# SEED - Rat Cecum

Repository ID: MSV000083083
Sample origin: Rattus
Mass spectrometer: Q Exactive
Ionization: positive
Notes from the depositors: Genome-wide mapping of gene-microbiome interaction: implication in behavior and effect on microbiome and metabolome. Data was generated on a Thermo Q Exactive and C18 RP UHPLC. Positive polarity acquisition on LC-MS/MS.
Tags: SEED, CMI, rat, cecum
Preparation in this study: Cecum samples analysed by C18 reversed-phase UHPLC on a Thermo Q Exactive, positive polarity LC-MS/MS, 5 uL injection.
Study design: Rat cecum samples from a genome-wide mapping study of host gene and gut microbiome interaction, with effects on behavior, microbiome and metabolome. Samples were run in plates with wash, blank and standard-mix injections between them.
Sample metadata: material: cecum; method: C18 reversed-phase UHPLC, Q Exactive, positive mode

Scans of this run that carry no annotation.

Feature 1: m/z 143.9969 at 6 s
-----
<84.9598, 1000>
<122.0193, 343>
<120.0236, 251>
<121.9661, 174>
<102.9704, 129>
<97.0078, 86>
<102.9483, 53>
<120.9809, 41>
-----

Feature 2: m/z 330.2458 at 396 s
-----
<330.2478, 1000>
<226.2540, 409>
<57.0704, 249>
<69.0706, 242>
<95.0857, 225>
<88.0762, 209>
<106.0863, 206>
<318.1501, 192>
<71.0859, 161>
<109.1018, 158>
-----

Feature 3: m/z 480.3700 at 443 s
-----
<480.3665, 1000>
<292.2242, 132>
<406.7838, 70>
<319.0832, 67>
<58.9178, 57>
-----

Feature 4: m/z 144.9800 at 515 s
-----
<121.9661, 1000>
<62.9295, 193>
<103.9556, 127>
<144.9820, 43>
-----

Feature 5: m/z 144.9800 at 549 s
-----
<121.9661, 1000>
<62.9295, 203>
<103.9555, 112>
<144.9821, 38>
<120.9648, 23>
-----

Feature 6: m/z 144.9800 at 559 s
-----
<121.9661, 1000>
<62.9294, 185>
<103.9555, 141>
<144.9822, 45>
-----

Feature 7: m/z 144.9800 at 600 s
-----
<121.9661, 1000>
<62.9295, 178>
<103.9556, 119>
<144.9819, 58>
<120.9649, 30>
-----

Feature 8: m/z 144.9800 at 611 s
-----
<121.9661, 1000>
<62.9294, 164>
<103.9555, 110>
<144.9822, 43>
-----

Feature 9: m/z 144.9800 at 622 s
-----
<121.9661, 1000>
<62.9294, 179>
<103.9555, 135>
<144.9821, 33>
-----

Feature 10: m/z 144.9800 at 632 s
-----
<121.9662, 1000>
<62.9295, 152>
<103.9557, 114>
<144.9821, 52>
-----

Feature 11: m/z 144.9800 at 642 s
-----
<121.9662, 1000>
<62.9295, 204>
<103.9555, 137>
<144.9823, 43>
-----

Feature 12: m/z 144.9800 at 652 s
-----
<121.9661, 1000>
<62.9294, 176>
<103.9554, 107>
<144.9822, 24>
-----

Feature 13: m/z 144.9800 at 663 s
-----
<121.9661, 1000>
<62.9295, 187>
<103.9554, 119>
<144.9819, 49>
-----

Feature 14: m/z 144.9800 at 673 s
-----
<121.9662, 1000>
<62.9295, 208>
<103.9556, 124>
<144.9820, 55>
-----

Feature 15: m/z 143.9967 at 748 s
-----
<84.9598, 1000>
<122.0192, 628>
<120.0236, 409>
<121.9662, 361>
<102.9702, 171>
<97.0077, 133>
<62.9295, 59>
<103.9555, 55>
<126.9553, 52>
<120.9805, 48>
<78.9972, 38>
-----
